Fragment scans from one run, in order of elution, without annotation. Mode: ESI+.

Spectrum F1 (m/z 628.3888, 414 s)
	131.0675|8
	137.0968|7
	141.0163|12
	147.1172|7
	181.0921|7
	194.1011|8
	207.1380|6
	275.1091|7
	303.1126|7
	317.2072|10
	331.8862|7
	369.1981|16
	409.3603|7
	422.8229|6
	434.8201|7
	449.3769|8
	503.6875|7
	592.3749|39
	592.8773|31
	593.3807|10
	626.3960|11
	628.3857|100

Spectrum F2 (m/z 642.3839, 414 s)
	101.0721|12
	124.0571|10
	131.0676|15
	134.9544|11
	213.9569|14
	255.1670|13
	301.1361|11
	310.9781|10
	335.1173|13
	349.2362|23
	350.2380|24
	369.1874|10
	420.2801|13
	458.8152|10
	480.9287|12
	554.3714|100
	554.8694|48
	555.3801|21
	556.3929|11
	639.3844|11
	639.8857|16
	640.3858|13

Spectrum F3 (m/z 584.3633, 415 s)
	117.0921|4
	123.1222|5
	131.0695|5
	175.1413|5
	194.1116|5
	196.1186|4
	230.1144|5
	257.0908|5
	259.1829|4
	284.1508|4
	367.8617|4
	389.8533|4
	394.2383|4
	434.2922|5
	457.8915|4
	472.9748|5
	519.3332|8
	548.3499|43
	548.8528|35
	549.3530|8
	549.8536|5
	584.3625|100

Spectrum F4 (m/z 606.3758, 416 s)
	117.0904|5
	173.0604|5
	204.0707|5
	289.1219|5
	301.1321|7
	317.1999|7
	344.0373|4
	345.2034|4
	355.2631|6
	401.1587|6
	405.1878|4
	434.2260|6
	473.3164|4
	477.4688|5
	500.9561|5
	530.8492|6
	542.3433|5
	555.1452|5
	570.3619|28
	570.8690|27
	571.3636|8
	606.3735|100

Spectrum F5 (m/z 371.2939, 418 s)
	95.0859|42
	105.0698|33
	107.0848|92
	109.1014|49
	119.0850|49
	121.1006|47
	133.1007|61
	135.1169|77
	147.1164|100
	149.1318|66
	159.1171|76
	161.1317|64
	163.1484|33
	173.1313|44
	175.1483|41
	177.1266|36
	185.1298|36
	187.1472|33
	201.1623|47
	211.1474|39
	215.1790|55
	371.2910|69

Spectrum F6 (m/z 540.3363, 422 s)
	131.0888|7
	143.0300|4
	198.9706|5
	255.1120|4
	261.1127|6
	263.1184|4
	267.1451|4
	301.1392|15
	302.1407|4
	332.8465|4
	333.7175|4
	341.1341|4
	368.7278|4
	413.7400|4
	419.1640|4
	419.2245|7
	427.2146|5
	434.2591|4
	511.3359|4
	511.8253|4
	537.2581|5
	540.3351|100

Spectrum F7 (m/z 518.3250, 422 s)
	87.0432|5
	98.0748|6
	150.1077|5
	157.1219|5
	176.9914|8
	181.0680|5
	190.0877|5
	192.0805|5
	195.0038|7
	242.2906|5
	251.0332|9
	275.1288|6
	297.7235|7
	303.1437|5
	325.1805|6
	345.2330|5
	351.1720|7
	353.1976|7
	375.2381|7
	462.2536|6
	482.8097|8
	518.3235|100

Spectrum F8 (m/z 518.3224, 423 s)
	163.1085|6
	163.1441|5
	227.9860|6
	239.0861|5
	251.0258|5
	260.9203|5
	261.0103|5
	313.1517|6
	317.1695|5
	333.6956|6
	335.1908|6
	348.1052|5
	354.3606|6
	392.8736|5
	408.9740|6
	411.2366|6
	433.2447|8
	447.8482|5
	489.4716|5
	491.2921|8
	509.3065|5
	518.3221|100

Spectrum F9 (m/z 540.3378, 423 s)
	85.0673|13
	95.0141|10
	103.0381|10
	138.0270|13
	227.0564|11
	314.2186|11
	337.6620|11
	345.8426|10
	361.1775|11
	367.9912|13
	376.2090|11
	393.2002|10
	432.0000|11
	447.2246|11
	451.4778|10
	452.2934|10
	497.3579|47
	498.3573|20
	501.2942|12
	504.3215|10
	511.3287|12
	540.3319|100

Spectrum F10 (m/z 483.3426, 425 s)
	109.1019|3
	123.0425|8
	131.0728|3
	145.0220|3
	147.1002|3
	164.1562|3
	171.0871|3
	188.0844|3
	189.1639|3
	228.1992|3
	237.0922|3
	239.1498|3
	289.1472|3
	301.1254|3
	328.0797|3
	333.2128|3
	365.3152|4
	411.8617|3
	417.1475|3
	481.2855|3
	481.3277|10
	483.3428|100

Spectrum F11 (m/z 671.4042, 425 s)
	117.0942|6
	131.0819|7
	157.0845|5
	165.0940|5
	207.0062|5
	301.1347|7
	317.1290|5
	317.2140|6
	391.2830|5
	450.8317|6
	488.4342|6
	513.3304|7
	583.3896|100
	583.8933|82
	584.3930|44
	584.8983|12
	604.4034|5
	604.4523|5
	605.3669|5
	627.3123|7
	669.4068|6
	671.4039|14

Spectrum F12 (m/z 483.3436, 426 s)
	68.0118|5
	79.0572|5
	117.0539|5
	153.0643|6
	165.1588|4
	175.1465|4
	185.0838|5
	189.0918|5
	195.0676|5
	205.1228|5
	265.1084|4
	300.8945|5
	303.1471|5
	308.1588|6
	352.1823|5
	417.8219|4
	440.2200|7
	447.3145|5
	457.2169|5
	459.3233|5
	481.3285|11
	483.3434|100

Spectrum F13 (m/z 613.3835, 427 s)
	90.9743|5
	117.0908|7
	131.0683|6
	151.1103|5
	172.0740|5
	230.1157|5
	248.1272|5
	301.1388|5
	335.1248|9
	340.2869|6
	403.3650|5
	429.2917|5
	490.8184|5
	499.9686|5
	549.8691|5
	571.8354|5
	577.3716|51
	577.8744|28
	578.3810|16
	578.8786|8
	579.8737|8
	613.3843|100

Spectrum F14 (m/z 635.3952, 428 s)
	90.9789|6
	117.0942|5
	123.1177|6
	253.1534|5
	255.0865|5
	289.1624|5
	291.2569|5
	306.1449|6
	306.6739|6
	307.2137|7
	336.1988|6
	336.2462|6
	357.1937|6
	357.2419|6
	386.2230|6
	598.8301|7
	599.3835|45
	599.8869|26
	600.3911|10
	606.4365|7
	621.5806|6
	635.3972|100

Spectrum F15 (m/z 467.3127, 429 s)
	106.0672|4
	165.1001|3
	193.0820|3
	229.1974|4
	230.1162|3
	253.1472|3
	291.1333|3
	293.1551|3
	317.2420|8
	331.3069|3
	341.1725|3
	344.3692|3
	385.1808|5
	390.8746|4
	428.9356|3
	429.2903|5
	430.2953|4
	449.2419|4
	451.2161|3
	464.3025|13
	465.3019|6
	467.3108|100

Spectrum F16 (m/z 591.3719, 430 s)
	111.1212|6
	135.0791|6
	255.1628|6
	265.1861|6
	313.2192|12
	335.1208|9
	368.8652|6
	370.7538|6
	377.2356|7
	378.2285|6
	403.2454|8
	431.7357|8
	533.6653|5
	555.3580|35
	555.7259|6
	555.8590|32
	556.3690|6
	562.3648|6
	562.4005|7
	567.6654|6
	589.3887|6
	591.3699|100

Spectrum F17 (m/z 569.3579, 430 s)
	77.0411|5
	111.0903|5
	131.0706|13
	173.0821|5
	181.1242|4
	193.1041|5
	230.1136|5
	239.1845|5
	269.0330|5
	283.1431|5
	301.1377|14
	319.1467|6
	319.2177|5
	325.8978|5
	330.1789|5
	339.2191|6
	346.2347|5
	387.0871|5
	533.3486|39
	533.8462|26
	534.3444|8
	569.3567|100

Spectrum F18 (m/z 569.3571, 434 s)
	103.0382|3
	117.0900|4
	153.0949|5
	158.9645|4
	217.0972|2
	223.1316|2
	235.2106|2
	251.0955|2
	273.1882|2
	301.1450|5
	330.2188|3
	356.2907|3
	396.7845|2
	419.2283|3
	449.2506|2
	488.8125|3
	533.8499|5
	540.3506|6
	540.8591|6
	541.3579|5
	566.3394|3
	569.3569|100

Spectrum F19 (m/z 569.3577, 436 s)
	157.1229|3
	189.0918|3
	207.0435|3
	268.0784|3
	293.1711|5
	301.1373|3
	302.1371|4
	303.1408|4
	322.8705|4
	324.8686|3
	361.1797|4
	456.1830|5
	504.2941|5
	515.3047|3
	516.5193|4
	533.8445|4
	534.3553|4
	535.3040|5
	540.3532|11
	541.3484|4
	567.3379|4
	569.3575|100

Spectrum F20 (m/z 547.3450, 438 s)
	99.0814|3
	131.0046|3
	135.0884|4
	169.0004|3
	187.1451|3
	189.0509|4
	198.0862|3
	297.0585|4
	339.2167|3
	355.1920|4
	357.1918|4
	407.1818|3
	417.2330|4
	420.8549|4
	435.2478|3
	445.2438|3
	495.2992|3
	502.4256|4
	511.3367|6
	518.3427|7
	519.3727|6
	547.3442|100

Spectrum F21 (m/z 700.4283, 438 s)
	121.0618|4
	155.1125|4
	158.1303|4
	215.1916|4
	257.1578|4
	383.8359|4
	389.2589|4
	482.7440|4
	501.4725|5
	511.8133|4
	525.2670|4
	531.3167|4
	587.0337|4
	612.4116|100
	612.9121|74
	613.0405|4
	613.1747|5
	613.4136|31
	613.9121|10
	614.4135|5
	698.4346|5
	700.4274|20

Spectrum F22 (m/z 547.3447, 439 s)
	77.0376|8
	121.0641|7
	129.1026|8
	137.1341|7
	147.0835|7
	159.1093|7
	230.1646|7
	241.1873|7
	244.1230|7
	248.0962|7
	291.0521|7
	291.2183|7
	303.2062|7
	309.1684|8
	332.1000|7
	345.2408|17
	349.7171|8
	357.2934|7
	371.2403|7
	518.8406|7
	527.8127|7
	547.3438|100

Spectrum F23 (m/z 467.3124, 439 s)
	119.0883|14
	126.1316|13
	145.1060|12
	153.0816|12
	207.1266|12
	221.1494|12
	227.1106|15
	239.0863|12
	239.1355|13
	251.0924|14
	269.1799|18
	302.8982|13
	316.1388|16
	318.2400|14
	319.1906|14
	335.9841|12
	440.2788|12
	447.2809|12
	458.8154|13
	465.2893|15
	465.3291|26
	467.3114|100

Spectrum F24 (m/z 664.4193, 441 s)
	131.0710|9
	176.0898|7
	212.1261|7
	252.1646|8
	300.2021|7
	307.1758|7
	321.2377|8
	338.2033|7
	339.2118|8
	343.2220|8
	365.1964|9
	373.2271|9
	377.1702|7
	425.4721|8
	431.2529|7
	525.0577|7
	620.4023|6
	628.4098|41
	628.9053|28
	629.4042|10
	661.4203|9
	664.4144|100

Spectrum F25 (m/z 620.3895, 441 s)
	269.9363|7
	290.9274|18
	291.9402|8
	321.2360|15
	329.9539|10
	331.9526|10
	346.2636|8
	351.9578|12
	393.9677|25
	413.9758|16
	414.9623|8
	415.9697|14
	455.9866|19
	475.9929|30
	477.9890|39
	540.0057|100
	541.0116|9
	558.0164|28
	584.3818|30
	584.8808|18
	585.3917|13
	620.3873|40

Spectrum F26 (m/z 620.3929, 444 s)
	125.9898|12
	186.9627|9
	289.9418|11
	291.9370|9
	329.9628|8
	331.9545|12
	351.9599|13
	391.9729|11
	393.9663|17
	395.9669|9
	413.9762|17
	415.9736|15
	455.9852|20
	475.9958|21
	477.9860|52
	478.9847|10
	540.0060|100
	541.0079|16
	558.0154|37
	584.3847|11
	584.8831|13
	620.3922|75

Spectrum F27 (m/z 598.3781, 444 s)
	117.0901|6
	131.0707|12
	134.9961|7
	162.0568|7
	177.1414|7
	183.2172|7
	245.0620|7
	259.1223|6
	309.2445|10
	311.2507|8
	316.8781|7
	321.2335|15
	327.2311|12
	343.2232|6
	361.1782|8
	399.3351|7
	512.7226|9
	562.3623|46
	562.8671|21
	563.3701|11
	569.3651|11
	598.3780|100

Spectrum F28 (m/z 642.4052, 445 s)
	131.0730|3
	133.1087|3
	166.1286|3
	214.1402|3
	343.2166|4
	346.2734|4
	390.8552|3
	391.1883|2
	392.0233|3
	418.8428|2
	429.2776|3
	447.2892|3
	606.3958|4
	607.3762|4
	613.4052|6
	613.4112|11
	613.9244|3
	614.4134|3
	622.9103|2
	639.4241|3
	640.3994|2
	642.4032|100

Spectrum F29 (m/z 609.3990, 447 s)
	95.0839|26
	97.1008|27
	103.0408|58
	137.1294|30
	159.0391|26
	161.0158|26
	170.1161|26
	216.1084|31
	217.1354|29
	245.0308|28
	245.1522|28
	313.2037|26
	347.1638|32
	377.1972|28
	383.2299|28
	405.2103|100
	464.2509|33
	519.7959|26
	606.4116|28
	606.8622|27
	607.3779|57
	607.4709|46

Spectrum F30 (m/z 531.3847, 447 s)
	87.0499|3
	106.0689|3
	124.0482|3
	131.0844|3
	133.0995|3
	165.9262|3
	249.1871|3
	250.8971|3
	345.0522|3
	364.6851|3
	379.1776|3
	395.2575|3
	429.3477|4
	447.2850|3
	467.3112|5
	496.3186|9
	496.8280|11
	497.3261|3
	507.4334|3
	515.1832|3
	520.3082|3
	531.3847|100

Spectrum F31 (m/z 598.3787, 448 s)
	93.0729|2
	164.9546|2
	165.0184|2
	265.2640|2
	297.2319|2
	301.1399|4
	302.1388|2
	303.1362|2
	321.3170|2
	323.2799|2
	333.2399|3
	347.1678|2
	361.1846|2
	419.2263|2
	453.1017|2
	487.3250|3
	489.8021|2
	562.3644|4
	563.3677|2
	569.3709|6
	569.8801|3
	598.3782|100

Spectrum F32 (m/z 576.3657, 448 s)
	104.0421|3
	117.0899|4
	121.0662|4
	157.1162|3
	177.0910|3
	188.1418|3
	272.7140|3
	297.2368|4
	301.1370|9
	321.2440|3
	375.2041|3
	390.1441|3
	394.3253|3
	416.8029|3
	433.2359|5
	479.7960|3
	491.2840|3
	541.8484|4
	547.3540|6
	548.8771|3
	568.4042|3
	576.3653|100

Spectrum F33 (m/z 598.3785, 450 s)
	87.0462|3
	103.0362|4
	103.0762|3
	107.0827|2
	133.0399|2
	159.1896|2
	223.1108|2
	303.1413|4
	311.2205|4
	361.1831|5
	415.7483|3
	478.2614|2
	505.2549|3
	543.0082|3
	562.8740|3
	569.3763|6
	569.4160|4
	569.8834|6
	595.4515|3
	595.6873|2
	596.4543|3
	598.3790|100

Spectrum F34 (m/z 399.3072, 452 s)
	95.0878|8
	98.9757|6
	113.9662|7
	114.0893|7
	147.1196|8
	154.9244|7
	162.1402|7
	175.1466|7
	199.9625|10
	204.9578|7
	211.0012|7
	212.0247|7
	292.8387|8
	294.1601|7
	296.0418|7
	297.0620|6
	312.1220|6
	314.8781|9
	331.7522|6
	361.1024|8
	361.1742|7
	399.3086|100

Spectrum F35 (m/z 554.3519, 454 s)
	77.0393|9
	117.0896|7
	175.0677|9
	195.1315|8
	207.0292|7
	219.1877|8
	321.3845|9
	347.3492|8
	365.3344|8
	373.2648|8
	381.9337|8
	389.2126|9
	393.1772|7
	414.2902|8
	493.9816|8
	495.3300|7
	497.3453|8
	512.2182|7
	525.3516|10
	526.3442|8
	546.3323|10
	554.3500|100

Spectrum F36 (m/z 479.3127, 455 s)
	86.1083|11
	95.0839|9
	109.0500|8
	110.9788|10
	119.0036|10
	123.1156|9
	139.0519|9
	151.8322|10
	154.0744|9
	155.0011|9
	187.0309|8
	254.1160|8
	272.2577|8
	282.8856|8
	297.2333|8
	309.1823|9
	321.9443|9
	327.1889|23
	327.2186|16
	387.2984|9
	395.2533|34
	479.3146|100

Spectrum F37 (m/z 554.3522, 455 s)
	92.0420|6
	116.8792|7
	165.0286|7
	165.0899|6
	175.1396|6
	191.1174|7
	262.0842|7
	281.2363|6
	283.2067|6
	290.1742|7
	290.9027|6
	345.1924|6
	369.9504|6
	404.4119|6
	447.2540|7
	493.9840|6
	495.3257|6
	516.3522|7
	518.8488|8
	525.3516|19
	543.6173|8
	554.3531|100

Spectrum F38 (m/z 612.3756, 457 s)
	109.0667|9
	157.1270|10
	169.0521|9
	221.1376|10
	229.1223|10
	261.0522|9
	301.1417|24
	311.1780|10
	335.2595|16
	337.2010|12
	362.8423|10
	401.1325|10
	479.3170|10
	525.8414|10
	547.3588|13
	559.6462|11
	576.3666|46
	576.8649|44
	577.3601|35
	577.4497|10
	609.8586|9
	612.3764|100

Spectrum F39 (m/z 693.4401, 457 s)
	108.0854|3
	114.0532|3
	119.0752|3
	129.0032|4
	164.9188|3
	319.1304|3
	413.1945|3
	445.7727|4
	450.7814|3
	505.3308|4
	601.0266|3
	633.4077|4
	635.9323|4
	639.3961|4
	658.4520|4
	664.4411|4
	665.1307|4
	665.4366|5
	667.3682|5
	686.0470|3
	691.4658|5
	693.4396|100

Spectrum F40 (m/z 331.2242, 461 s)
	106.0609|13
	119.0863|11
	123.1092|11
	139.0686|13
	149.0260|20
	165.0697|12
	165.9649|11
	167.0885|13
	187.1291|14
	202.0994|14
	207.0096|12
	209.0338|11
	215.0523|12
	227.0510|11
	267.1623|17
	285.1765|13
	294.0890|11
	303.1844|16
	305.2107|26
	329.1869|18
	329.2408|13
	331.2237|100

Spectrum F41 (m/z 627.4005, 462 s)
	87.1019|2
	108.0823|2
	119.0732|2
	151.1156|2
	157.1216|3
	175.1321|2
	222.9033|2
	263.2027|2
	301.1402|2
	303.1439|2
	317.1796|2
	323.1968|2
	331.2157|3
	361.1808|2
	368.6903|2
	542.0065|2
	563.3688|2
	598.3951|7
	598.8536|2
	598.8966|4
	624.0359|5
	627.4003|100

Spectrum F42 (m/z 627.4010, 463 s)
	174.1275|2
	176.1348|2
	189.1140|2
	201.1113|2
	288.9229|2
	301.1380|4
	317.2085|2
	318.1783|2
	331.2233|3
	335.1843|2
	356.1523|2
	361.1842|3
	419.2297|2
	563.8731|2
	566.6901|2
	598.3987|7
	598.8987|4
	599.3998|2
	624.0347|3
	624.3772|2
	625.0207|2
	627.3990|100

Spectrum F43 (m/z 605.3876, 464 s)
	151.1032|2
	159.0267|2
	165.0897|3
	255.1589|2
	284.8923|2
	286.1856|2
	301.1385|1
	317.1547|2
	331.2208|3
	369.1941|1
	375.2038|3
	389.2457|2
	433.2458|2
	463.2379|1
	471.3460|2
	507.3066|2
	547.3500|3
	576.3799|5
	576.8862|5
	602.2950|2
	603.4080|2
	605.3848|100

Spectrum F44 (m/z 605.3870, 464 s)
	87.0833|2
	152.0797|2
	165.0907|2
	167.0677|2
	175.1283|3
	301.1477|4
	317.1556|3
	325.2022|2
	331.2250|4
	336.2000|2
	360.8533|2
	371.2479|3
	422.7904|2
	433.2341|3
	547.3553|5
	548.0262|4
	572.3495|2
	573.3583|2
	576.3811|5
	576.8835|5
	577.3934|3
	605.3857|100

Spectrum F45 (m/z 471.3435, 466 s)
	72.8951|7
	90.9789|10
	111.1150|7
	120.0883|11
	125.1110|7
	169.1038|9
	177.1264|7
	193.0074|7
	196.1020|8
	213.1638|7
	263.1023|7
	301.1465|7
	310.1934|8
	318.7421|7
	321.2924|7
	335.2575|8
	345.2147|7
	355.3045|7
	392.2043|7
	395.3365|8
	425.1808|7
	471.3408|100

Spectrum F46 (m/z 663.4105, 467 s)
	110.0759|6
	118.0967|6
	121.0443|6
	163.1188|6
	193.1164|6
	348.2855|8
	365.2547|5
	392.8384|5
	414.1972|6
	419.2065|5
	528.8041|8
	598.4003|8
	615.8352|5
	627.4026|55
	627.9031|29
	628.9086|6
	635.3989|5
	660.3981|6
	660.4532|5
	661.4222|9
	661.4553|11
	663.4106|100

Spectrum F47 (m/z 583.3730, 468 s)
	108.0869|5
	117.0916|9
	175.0678|4
	177.0276|4
	203.1320|4
	207.1438|5
	247.1325|5
	277.2070|7
	301.1386|6
	314.2224|4
	331.1632|5
	351.2244|7
	359.2501|5
	373.8380|4
	431.9591|5
	497.3234|5
	528.3472|5
	547.3646|5
	554.3703|11
	554.8805|7
	578.5969|4
	583.3736|100

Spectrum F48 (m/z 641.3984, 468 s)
	97.1145|7
	105.0722|8
	117.0915|8
	135.1209|13
	152.0699|7
	164.1080|7
	171.0197|8
	259.2119|7
	302.2101|7
	331.2219|22
	335.2448|11
	335.2703|8
	385.2083|9
	523.9468|9
	577.3793|7
	605.3896|35
	605.8861|37
	606.3920|12
	638.3461|12
	638.4028|11
	639.3983|16
	641.3978|100

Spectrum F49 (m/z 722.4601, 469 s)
	100.0833|3
	106.0648|3
	108.0848|4
	110.0717|3
	115.0809|3
	117.0898|3
	147.0617|3
	177.1148|3
	199.0219|3
	233.1752|4
	263.1764|3
	312.8811|3
	394.1904|3
	509.3203|3
	548.7326|3
	588.3639|3
	693.4525|5
	693.9614|3
	694.4483|5
	717.0801|3
	720.9555|3
	722.4594|100

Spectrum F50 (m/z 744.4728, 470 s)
	108.0910|4
	117.0911|5
	120.0774|4
	158.9625|3
	175.1282|4
	227.1255|3
	240.9156|3
	284.9323|4
	345.1482|4
	407.3317|3
	437.2056|5
	465.2505|3
	487.3324|3
	564.3872|3
	565.4125|3
	653.3860|4
	693.5759|3
	715.4619|3
	715.9742|3
	741.4648|3
	742.9285|5
	744.4731|100

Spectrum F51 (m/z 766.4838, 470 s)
	96.9246|6
	117.0968|5
	121.0859|5
	158.9634|6
	175.1256|9
	175.1677|5
	203.0752|6
	233.2208|6
	302.1377|5
	356.2119|5
	358.1017|5
	487.2719|5
	500.8717|5
	561.9058|6
	702.4521|6
	730.5634|6
	730.9476|5
	738.4672|5
	745.9628|5
	763.4737|5
	764.4969|8
	766.4879|100

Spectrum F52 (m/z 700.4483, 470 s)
	99.0815|2
	133.0834|2
	157.1046|2
	159.1394|2
	175.1650|2
	186.1212|3
	191.0927|2
	253.1283|2
	355.2745|2
	373.2341|2
	389.2448|3
	397.2281|2
	425.3099|2
	468.3430|2
	474.7796|2
	563.5374|3
	612.4052|2
	671.4455|5
	671.9380|5
	672.9571|2
	697.2246|2
	700.4465|100

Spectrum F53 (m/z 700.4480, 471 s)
	79.0643|2
	101.0941|2
	117.0886|4
	164.0672|2
	175.1351|2
	231.1639|2
	233.1708|2
	236.1169|2
	327.2325|2
	333.1518|2
	387.8072|2
	391.1842|2
	428.8246|2
	449.2360|2
	533.3395|2
	650.4420|2
	671.4415|8
	671.9430|4
	672.4436|3
	679.4448|2
	693.5079|2
	700.4471|100

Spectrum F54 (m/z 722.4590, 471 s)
	103.0383|2
	108.0827|3
	118.0946|3
	135.0029|2
	136.0606|2
	144.0995|2
	157.1209|3
	158.1253|2
	166.0876|2
	175.1298|3
	319.1337|2
	320.1478|2
	447.1966|2
	523.3007|2
	538.8168|2
	563.3770|2
	643.4137|2
	664.7464|2
	665.0950|2
	693.4487|5
	693.9529|3
	722.4587|100

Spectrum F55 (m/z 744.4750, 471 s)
	87.0981|4
	89.0608|5
	99.0806|4
	132.9825|5
	151.0664|5
	157.1170|5
	175.1282|8
	191.0570|5
	271.1501|4
	276.9554|5
	301.1430|5
	345.1422|4
	479.7915|4
	484.7903|4
	523.7236|4
	529.7961|4
	530.7304|4
	640.3212|5
	694.9483|5
	711.4324|5
	742.9362|5
	744.4726|100

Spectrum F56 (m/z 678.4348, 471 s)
	103.0390|4
	108.0843|7
	115.0745|3
	117.0895|5
	133.0926|2
	157.1230|2
	174.0880|3
	318.2028|2
	323.1940|2
	323.2501|3
	351.2453|3
	378.3340|4
	464.2563|2
	577.1296|2
	642.4220|3
	642.9189|5
	649.4260|5
	649.9313|5
	650.4279|4
	661.4425|3
	675.4356|3
	678.4340|100

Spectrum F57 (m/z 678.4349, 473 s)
	99.0804|4
	108.0854|5
	117.0747|1
	117.0930|2
	167.0240|1
	175.1316|3
	182.0458|1
	190.0499|1
	289.1153|1
	292.2199|1
	325.1698|1
	347.1700|2
	351.2562|3
	401.1882|2
	483.7186|2
	643.4128|2
	649.4278|4
	649.9268|3
	650.4274|2
	650.9289|2
	675.9825|2
	678.4336|100

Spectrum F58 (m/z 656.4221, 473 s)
	87.0456|2
	101.9916|2
	108.0859|3
	117.0891|2
	157.1223|2
	232.8536|2
	303.1440|2
	331.2212|2
	378.3335|2
	413.2631|2
	419.2212|2
	426.3130|2
	462.8396|2
	596.4003|3
	611.5261|2
	620.4088|2
	620.9191|2
	627.4094|2
	627.9292|4
	628.4185|3
	649.3170|2
	656.4207|100

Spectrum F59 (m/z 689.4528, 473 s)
	51.0642|38
	103.0360|37
	157.1345|47
	158.0703|40
	243.1393|38
	289.1491|36
	333.1877|43
	359.2123|49
	371.2393|53
	391.1938|54
	449.2321|100
	469.3578|50
	507.2664|96
	565.3193|74
	623.3593|42
	624.3668|36
	681.4028|43
	682.4049|43
	685.9241|42
	686.4305|36
	686.9205|79
	687.9107|53

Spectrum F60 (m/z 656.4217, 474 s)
	59.0522|2
	103.0430|2
	108.0857|3
	117.0912|4
	157.0996|2
	172.0872|2
	303.1378|2
	328.2276|2
	361.1901|3
	378.3431|1
	389.2511|2
	477.2837|2
	535.2994|3
	596.0603|2
	596.7284|2
	597.0464|2
	618.2845|2
	627.4153|4
	627.9208|5
	628.4228|2
	653.4034|2
	656.4203|100

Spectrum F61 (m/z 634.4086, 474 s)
	90.9751|3
	103.0362|2
	108.0857|7
	117.0912|3
	118.0946|3
	158.9660|3
	191.1037|3
	242.9037|3
	259.1093|2
	317.1929|2
	351.2500|2
	375.1997|3
	433.2443|3
	434.2452|3
	516.5240|3
	577.0262|2
	577.3588|2
	583.8927|2
	596.4006|2
	605.4056|5
	628.8891|3
	634.4068|100

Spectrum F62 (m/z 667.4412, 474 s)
	57.9756|44
	101.0621|42
	103.0388|76
	117.0895|72
	175.1282|44
	191.0869|50
	233.1738|74
	255.1574|48
	331.2089|100
	337.1985|38
	339.2188|50
	347.1657|77
	389.2453|39
	405.2021|82
	448.2103|37
	463.2470|55
	506.3456|43
	579.3371|56
	611.0591|53
	664.4140|61
	665.4091|51
	665.8917|59

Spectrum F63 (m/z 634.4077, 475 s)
	87.0469|2
	87.0832|2
	89.0495|2
	99.0795|3
	115.0751|3
	140.9643|2
	141.1225|2
	158.9649|3
	161.0806|2
	175.1597|2
	301.1391|2
	302.1408|2
	313.1935|2
	366.4372|2
	375.2032|4
	429.2841|2
	605.4029|4
	605.9037|3
	606.4105|3
	629.7612|2
	631.4551|2
	634.4086|100

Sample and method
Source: Mus musculus
Acquired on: maXis
Study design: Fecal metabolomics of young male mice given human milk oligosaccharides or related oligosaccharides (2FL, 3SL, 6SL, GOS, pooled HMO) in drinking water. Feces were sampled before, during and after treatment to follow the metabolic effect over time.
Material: feces
Method: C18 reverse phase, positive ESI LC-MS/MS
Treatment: 6SL in drinking water
Treatment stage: Pre-treatment
Time: d0 pre treatment
